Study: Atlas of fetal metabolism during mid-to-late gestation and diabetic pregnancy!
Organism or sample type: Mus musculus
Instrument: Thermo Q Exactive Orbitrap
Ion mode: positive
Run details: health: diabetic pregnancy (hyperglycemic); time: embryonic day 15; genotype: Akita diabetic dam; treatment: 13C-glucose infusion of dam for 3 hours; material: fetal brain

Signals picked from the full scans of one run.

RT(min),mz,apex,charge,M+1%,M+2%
8.18,263.0536,1.1e5,-,-,-
8.18,176.1176,8.0e4,-,-,-
8.18,238.0915,6.7e4,-,-,-
8.18,177.0998,6.1e4,-,-,-
8.18,176.1278,3.9e4,-,-,-
8.23,378.0687,1.6e5,-,-,-
8.23,511.0949,1.1e5,-,-,-
8.23,302.0626,1.0e5,-,-,-
8.23,349.1165,5.8e4,-,-,-
8.23,187.0184,4.7e4,-,-,-
8.23,387.1897,4.6e4,-,-,-
8.23,329.1480,3.8e4,-,-,-
8.23,264.0892,3.4e4,-,-,-
8.23,345.1398,2.8e4,-,-,-
8.28,190.0468,2.0e5,1,15,-
8.28,195.0027,1.4e5,-,-,-
8.28,275.0517,8.7e4,-,-,-
8.28,112.0506,7.7e4,-,-,-
8.28,156.1280,7.2e4,-,-,-
8.28,245.5623,5.8e4,-,-,-
8.28,270.0995,5.3e4,-,-,-
8.28,306.0574,4.5e4,-,-,-
8.28,308.0640,3.8e4,-,-,-
8.28,365.1045,3.2e4,-,-,-
8.28,306.0746,3.0e4,-,-,-
8.28,329.0038,2.6e4,-,-,-
8.28,140.0104,2.6e4,-,-,-
8.33,282.1175,1.7e5,-,-,-
8.33,356.0859,1.6e5,1,22,-
8.33,431.0712,1.4e5,-,-,-
8.33,310.1120,9.2e4,-,-,-
8.33,470.1420,6.3e4,-,-,-
8.33,359.0956,6.2e4,-,-,-
8.33,193.0573,5.0e4,-,-,-
8.33,164.0550,4.7e4,-,-,-
8.33,312.1189,3.9e4,-,-,-
8.33,476.1619,3.5e4,-,-,-
8.33,417.0895,3.1e4,-,-,-
8.33,263.0866,2.3e4,-,-,-
8.33,280.1020,2.1e4,-,-,-
8.33,165.1131,2.0e4,-,-,-
8.39,184.1055,1.2e5,-,-,-
8.39,360.1489,1.1e5,-,-,-
8.39,205.0813,1.1e5,-,-,-
8.39,264.0467,8.6e4,-,-,-
8.39,384.0552,8.2e4,-,-,-
8.39,263.0487,7.0e4,-,-,-
8.39,322.0361,4.8e4,-,-,-
8.39,442.1838,4.1e4,-,-,-
8.39,700.1474,3.8e4,-,-,-
8.39,313.1223,3.6e4,-,-,-
8.39,311.1153,3.3e4,-,-,-
8.39,318.1286,3.2e4,-,-,-
8.39,332.1553,2.6e4,-,-,-
8.39,173.0805,2.6e4,-,-,-
8.39,101.0712,2.3e4,-,-,-
8.39,168.0652,1.6e4,-,-,-
8.44,212.1770,2.1e5,-,-,-
8.44,234.0243,1.8e5,-,-,-
8.44,819.1223,1.3e5,1,35,-
8.44,172.0715,9.0e4,-,-,-
8.44,290.0194,8.9e4,-,-,-
8.44,400.2429,8.5e4,-,-,-
8.44,212.0758,8.2e4,-,-,-
8.44,212.1230,7.5e4,-,-,-
8.44,342.0684,7.2e4,-,-,-
8.44,211.9591,7.1e4,-,-,-
8.44,260.0524,7.1e4,-,-,-
8.44,212.0321,6.5e4,-,-,-
8.44,230.1394,6.5e4,-,-,-
8.44,445.0594,6.5e4,-,-,-
8.44,315.1055,6.3e4,-,-,-
8.44,340.0269,5.9e4,-,-,-
8.44,630.0693,5.9e4,-,-,-
8.44,216.0136,5.5e4,-,-,-
8.44,519.1253,5.5e4,-,-,-
8.44,212.1081,5.3e4,-,-,-
8.44,237.1954,3.6e4,-,-,-
8.44,212.0517,3.5e4,-,-,-
8.44,631.1329,3.2e4,-,-,-
8.44,630.1303,3.0e4,-,-,-
8.44,207.0969,2.7e4,-,-,-
8.44,319.1236,2.4e4,-,-,-
8.44,146.0809,2.4e4,-,-,-
8.49,639.0707,1.7e5,-,-,-
8.49,213.0396,9.8e4,-,-,-
8.49,450.0173,8.7e4,-,-,-
8.49,614.1070,7.2e4,-,-,-
8.49,255.0636,6.2e4,-,-,-
8.49,613.1033,4.8e4,-,-,-
8.49,519.1773,4.2e4,-,-,-
8.49,422.0344,4.0e4,-,-,-
8.49,125.0709,3.9e4,-,-,-
8.49,138.0547,3.7e4,-,-,-
8.49,347.1660,3.0e4,-,-,-
8.49,168.0286,2.8e4,-,-,-
8.49,195.0162,2.6e4,-,-,-
8.49,405.0081,2.0e4,-,-,-
8.55,190.1069,2.0e5,1,10,11
8.55,146.0267,1.8e5,1,20,-
8.55,615.1524,1.3e5,1,34,-
8.55,262.1025,1.1e5,1,20,-
8.55,180.0863,1.0e5,-,-,-
8.55,491.0311,8.7e4,1,24,-
8.55,144.9818,6.7e4,-,-,-
8.55,348.0688,6.0e4,-,-,-
8.55,212.0791,5.7e4,-,-,-
8.55,248.0755,3.7e4,-,-,-
8.55,375.0430,3.7e4,-,-,-
8.55,433.0519,3.4e4,-,-,-
8.55,327.0073,3.2e4,-,-,-
8.55,257.0412,3.0e4,-,-,-
8.55,506.0124,2.7e4,-,-,-
8.55,427.8046,2.4e4,-,-,-
8.55,468.0149,2.3e4,-,-,-
8.55,207.1237,1.9e4,-,-,-
8.55,567.2152,1.8e4,-,-,-
8.60,494.0799,1.4e5,-,-,-
8.60,749.1059,1.3e5,1,30,-
8.60,431.0453,8.1e4,1,46,-
8.60,639.1223,6.8e4,-,-,-
8.60,890.1237,6.3e4,-,-,-
8.60,148.0334,5.9e4,-,-,-
8.60,158.0807,4.9e4,-,-,-
8.60,106.0864,4.5e4,-,-,-
8.60,382.1332,3.6e4,-,-,-
8.60,422.2230,2.8e4,-,-,-
8.60,192.0039,2.3e4,-,-,-
8.60,450.0038,2.1e4,-,-,-
8.60,213.1329,1.6e4,-,-,-
8.60,304.2472,1.4e4,-,-,-
8.65,141.9821,2.0e5,-,-,-
8.65,710.0724,1.3e5,1,19,-
8.65,851.0912,6.8e4,-,-,-
8.65,156.0964,6.1e4,-,-,-
8.65,635.0984,5.8e4,-,-,-
8.65,175.0822,3.4e4,-,-,-
8.65,382.0667,3.4e4,-,-,-
8.65,561.1953,3.2e4,-,-,-
8.65,283.2816,2.7e4,-,-,-
8.65,324.1837,2.7e4,-,-,-
8.65,280.2626,2.2e4,-,-,-
8.65,760.5810,1.2e4,-,-,-
8.70,220.0031,1.3e5,-,-,-
8.70,143.0233,7.7e4,-,-,-
8.70,235.0918,7.6e4,-,-,-
8.70,156.1291,7.2e4,-,-,-
8.70,156.0536,6.6e4,-,-,-
8.70,323.1800,5.4e4,-,-,-
8.70,156.0828,4.3e4,-,-,-
8.70,469.1045,3.8e4,-,-,-
8.70,449.1088,2.9e4,-,-,-
8.70,283.1721,2.4e4,-,-,-
8.70,385.0580,2.0e4,-,-,-
8.70,217.0813,1.9e4,-,-,-
8.70,335.1024,1.3e4,-,-,-
8.75,142.0702,2.3e5,-,-,-
8.75,706.1009,2.1e5,-,-,-
8.75,212.0618,1.7e5,-,-,-
8.75,141.9794,1.0e5,-,-,-
8.75,343.0110,8.4e4,-,-,-
8.75,847.1189,8.4e4,-,-,-
8.75,319.1602,7.9e4,-,-,-
8.75,157.0736,7.8e4,-,-,-
8.75,466.0194,7.4e4,-,-,-
8.75,142.0487,6.5e4,-,-,-
8.75,250.0502,5.4e4,-,-,-
8.75,635.5910,5.4e4,-,-,-
8.75,587.0657,5.1e4,-,-,-
8.75,333.1676,4.8e4,-,-,-
8.75,311.1712,4.7e4,-,-,-
8.75,494.1320,4.1e4,-,-,-
8.75,304.1605,4.0e4,-,-,-
8.75,607.0382,3.6e4,-,-,-
8.75,728.0829,3.5e4,-,-,-
8.75,576.0731,3.5e4,-,-,-
8.75,146.1647,3.1e4,-,-,-
8.75,171.0874,2.7e4,-,-,-
8.75,329.2004,2.5e4,-,-,-
8.75,246.0484,2.5e4,-,-,-
8.75,431.0901,2.4e4,-,-,-
8.75,992.1105,2.3e4,-,-,-
8.75,245.0890,2.2e4,-,-,-
8.75,205.0219,2.1e4,-,-,-
8.75,291.1542,1.7e4,-,-,-
8.75,312.1308,1.6e4,-,-,-
8.75,278.0977,1.5e4,-,-,-
8.80,305.0264,1.8e5,-,-,-
8.80,142.0453,1.7e5,-,-,-
8.80,446.0452,1.3e5,-,-,-
8.80,142.0213,9.2e4,-,-,-
8.80,156.0987,6.1e4,-,-,-
8.80,349.0534,5.2e4,-,-,-
8.80,205.0345,4.9e4,-,-,-
8.80,142.0042,4.5e4,-,-,-
8.80,156.0832,4.1e4,-,-,-
8.80,232.1399,3.6e4,-,-,-
8.80,305.1081,3.1e4,-,-,-
8.80,290.1449,3.0e4,-,-,-
8.80,179.9818,2.6e4,-,-,-
8.80,262.0259,2.2e4,-,-,-
8.80,434.3329,1.5e4,-,-,-
8.80,100.1123,1.4e4,-,-,-
8.80,335.0629,1.2e4,-,-,-
8.86,212.1272,1.5e5,-,-,-
8.86,188.1753,9.4e4,-,-,-
8.86,156.0254,6.3e4,-,-,-
8.86,233.1490,3.8e4,-,-,-
8.86,409.1204,2.4e4,-,-,-
8.86,236.0727,1.8e4,-,-,-
8.86,452.3205,1.4e4,-,-,-
8.91,149.0828,1.1e5,-,-,-
8.91,335.0726,1.1e5,-,-,-
8.91,247.1394,6.8e4,-,-,-
8.91,422.9775,5.5e4,-,-,-
8.91,214.0140,3.2e4,-,-,-
8.91,545.9854,3.2e4,-,-,-
8.91,262.1388,2.2e4,-,-,-
8.91,89.0713,1.4e4,-,-,-
8.96,233.1125,8.3e4,-,-,-
8.96,221.0763,7.2e4,-,-,-
8.96,88.1124,6.0e4,-,-,-
8.96,476.0918,2.7e4,-,-,-
8.96,380.1570,2.5e4,-,-,-
8.96,213.1592,1.2e4,-,-,-
9.02,205.0814,1.4e5,1,10,-
9.02,389.1304,1.4e5,1,15,-
9.02,618.1975,7.1e4,-,-,-
9.02,248.0869,5.4e4,-,-,-
9.02,299.9689,5.4e4,-,-,-
9.02,304.0783,4.6e4,1,32,-
9.02,543.0736,3.9e4,1,37,-
9.02,330.0737,3.9e4,-,-,-
9.02,168.0686,3.2e4,-,-,-
9.02,705.9375,3.0e4,-,-,-
9.02,686.0613,3.0e4,-,-,-
9.02,186.1597,2.9e4,-,-,-
9.02,261.9845,2.7e4,-,-,-
9.02,308.2354,2.5e4,-,-,-
9.02,308.0720,2.3e4,-,-,-
9.02,112.0385,1.9e4,-,-,-
9.02,329.1556,1.8e4,-,-,-
9.02,470.1423,1.5e4,-,-,-
9.02,213.1815,1.4e4,-,-,-
9.02,170.1284,1.3e4,-,-,-
9.07,324.0580,1.8e5,1,14,-
9.07,402.0548,1.7e5,1,35,28
9.07,588.0849,1.1e5,-,-,-
9.07,617.9471,9.6e4,-,-,-
9.07,202.9758,7.8e4,-,-,-
9.07,618.0723,7.0e4,-,-,-
9.07,106.0500,4.7e4,-,-,-
9.07,285.1200,4.7e4,-,-,-
9.07,203.0620,4.6e4,-,-,-
9.07,203.1303,4.6e4,-,-,-
9.07,405.0647,4.5e4,-,-,-
9.07,562.1532,4.3e4,-,-,-
9.07,279.6852,3.6e4,-,-,-
9.07,207.0050,3.5e4,-,-,-
9.07,379.9350,3.2e4,-,-,-
9.07,109.0286,3.1e4,-,-,-
9.07,74.0606,3.1e4,-,-,-
9.07,116.0107,2.3e4,-,-,-
9.07,414.8827,2.2e4,-,-,-
9.07,285.0922,2.1e4,-,-,-
9.07,190.1182,2.0e4,-,-,-
9.07,210.0606,1.5e4,-,-,-
9.07,216.0626,1.5e4,-,-,-
9.07,171.0530,1.4e4,-,-,-
9.07,118.0525,1.1e4,-,-,-
9.12,213.0938,1.1e5,-,-,-
9.12,228.1225,5.6e4,-,-,-
9.12,706.0807,4.6e4,-,-,-
9.12,333.0853,4.4e4,-,-,-
9.12,408.0745,4.2e4,-,-,-
9.12,351.1861,4.0e4,-,-,-
9.12,706.2246,3.8e4,-,-,-
9.12,386.1450,3.8e4,-,-,-
9.12,152.0703,3.5e4,-,-,-
9.12,276.0736,3.4e4,-,-,-
9.12,181.0703,3.2e4,-,-,-
9.12,304.0589,2.9e4,-,-,-
9.12,391.1005,2.7e4,-,-,-
9.12,706.3672,2.5e4,-,-,-
9.12,179.0481,2.2e4,-,-,-
9.12,227.2222,2.2e4,-,-,-
9.12,220.0574,2.2e4,-,-,-
9.12,281.0290,2.2e4,-,-,-
9.12,308.1048,1.9e4,-,-,-
9.12,247.0471,1.9e4,-,-,-
9.12,166.0860,1.7e4,-,-,-
9.17,283.0180,2.3e5,1,27,23
9.17,264.0463,1.6e5,-,-,-
9.17,212.1050,1.4e5,-,-,-
9.17,267.0563,1.2e5,-,-,-
9.17,279.0660,8.5e4,-,-,-
9.17,282.0997,7.4e4,-,-,-
9.17,281.0728,7.4e4,-,-,-
9.17,246.0358,7.2e4,-,-,-
9.17,280.0694,7.1e4,-,-,-
9.17,284.0826,6.0e4,-,-,-
9.17,286.0282,5.7e4,-,-,-
9.17,249.0458,5.0e4,-,-,-
9.17,432.0654,5.0e4,-,-,-
9.17,212.1143,4.6e4,-,-,-
9.17,203.0846,4.4e4,-,-,-
9.17,109.0762,4.2e4,-,-,-
9.17,315.1289,4.1e4,-,-,-
9.17,256.9269,3.9e4,-,-,-
9.17,287.0318,3.9e4,-,-,-
9.17,176.9611,3.8e4,-,-,-
9.17,289.0379,3.6e4,-,-,-
9.17,247.0392,3.3e4,-,-,-
9.17,617.6954,2.7e4,-,-,-
9.17,434.0719,2.6e4,-,-,-
9.17,433.0689,2.5e4,-,-,-
9.17,469.0481,2.5e4,-,-,-
9.17,298.9920,2.4e4,-,-,-
9.17,308.1494,2.3e4,-,-,-
9.17,284.1330,2.3e4,-,-,-
9.17,398.9924,2.3e4,-,-,-
9.17,278.9089,2.0e4,-,-,-
9.17,301.0697,1.9e4,-,-,-
9.17,302.0702,1.8e4,-,-,-
9.17,496.9694,1.8e4,-,-,-
9.17,260.0435,1.8e4,-,-,-
9.17,238.0916,1.2e4,-,-,-
9.22,310.1119,1.6e5,-,-,-
9.22,312.1189,1.3e5,-,-,-
9.22,274.0395,1.2e5,-,-,-
9.22,275.0428,1.2e5,-,-,-
9.22,194.1172,1.1e5,-,-,-
9.22,219.0048,1.1e5,-,-,-
9.22,308.0738,1.1e5,-,-,-
9.22,311.1156,1.0e5,-,-,-
9.22,276.0462,1.0e5,-,-,-
9.22,316.1323,9.4e4,-,-,-
9.22,313.0283,8.5e4,-,-,-
9.22,313.1223,8.3e4,-,-,-
9.22,204.0610,8.0e4,-,-,-
9.22,237.0152,7.7e4,-,-,-
9.22,277.0497,7.3e4,-,-,-
9.22,291.0465,6.4e4,-,-,-
9.22,212.0806,6.3e4,-,-,-
9.22,617.8214,6.2e4,-,-,-
9.22,265.0498,5.7e4,-,-,-
9.22,222.0147,5.6e4,-,-,-
9.22,220.0081,5.5e4,-,-,-
9.22,309.0764,5.5e4,-,-,-
9.22,184.0439,5.1e4,-,-,-
9.22,221.0113,5.1e4,-,-,-
9.22,314.1258,4.8e4,-,-,-
9.22,212.1111,4.6e4,-,-,-
9.22,314.0317,4.5e4,-,-,-
9.22,311.0819,4.4e4,-,-,-
9.22,317.1359,4.3e4,-,-,-
9.22,315.0351,3.9e4,-,-,-
9.22,318.1390,3.9e4,-,-,-
9.22,223.0182,3.6e4,-,-,-
9.22,238.0186,3.6e4,-,-,-
9.22,290.0626,3.5e4,-,-,-
9.22,292.0502,3.4e4,-,-,-
9.22,278.0534,3.4e4,-,-,-
9.22,239.0217,3.4e4,-,-,-
9.22,312.0862,3.3e4,-,-,-
9.22,294.0566,3.1e4,-,-,-
9.22,293.0532,3.0e4,-,-,-
9.22,171.0049,3.0e4,-,-,-
9.22,706.5106,2.7e4,-,-,-
9.22,240.0255,2.6e4,-,-,-
9.22,295.0602,2.4e4,-,-,-
9.22,219.0972,2.2e4,-,-,-
9.22,140.9944,1.8e4,-,-,-
9.22,332.0527,1.8e4,-,-,-
9.22,308.2300,1.8e4,-,-,-
9.22,218.1241,1.7e4,-,-,-
9.28,303.0465,4.8e4,-,-,-
9.28,347.1660,3.3e4,-,-,-
9.28,160.0965,3.3e4,-,-,-
9.28,321.0569,3.1e4,-,-,-
9.28,244.1172,1.7e4,-,-,-
9.28,408.1054,1.6e4,-,-,-
9.28,394.1881,1.6e4,-,-,-
9.28,332.1844,1.5e4,-,-,-
9.28,171.1720,1.4e4,-,-,-
9.28,189.1228,1.3e4,-,-,-
9.28,161.1281,1.2e4,-,-,-
9.33,212.0585,1.6e5,-,-,-
9.33,231.0105,1.5e5,-,-,-
9.33,292.1323,1.4e5,-,-,-
9.33,333.0585,1.1e5,-,-,-
9.33,293.1356,8.5e4,-,-,-
9.33,294.1391,3.6e4,-,-,-
9.33,428.0777,3.4e4,-,-,-
9.33,246.9844,3.4e4,-,-,-
9.33,142.0860,2.7e4,-,-,-
9.33,346.1234,2.7e4,-,-,-
9.33,338.0140,2.1e4,-,-,-
9.33,243.1367,1.8e4,-,-,-
9.33,618.4478,1.8e4,-,-,-
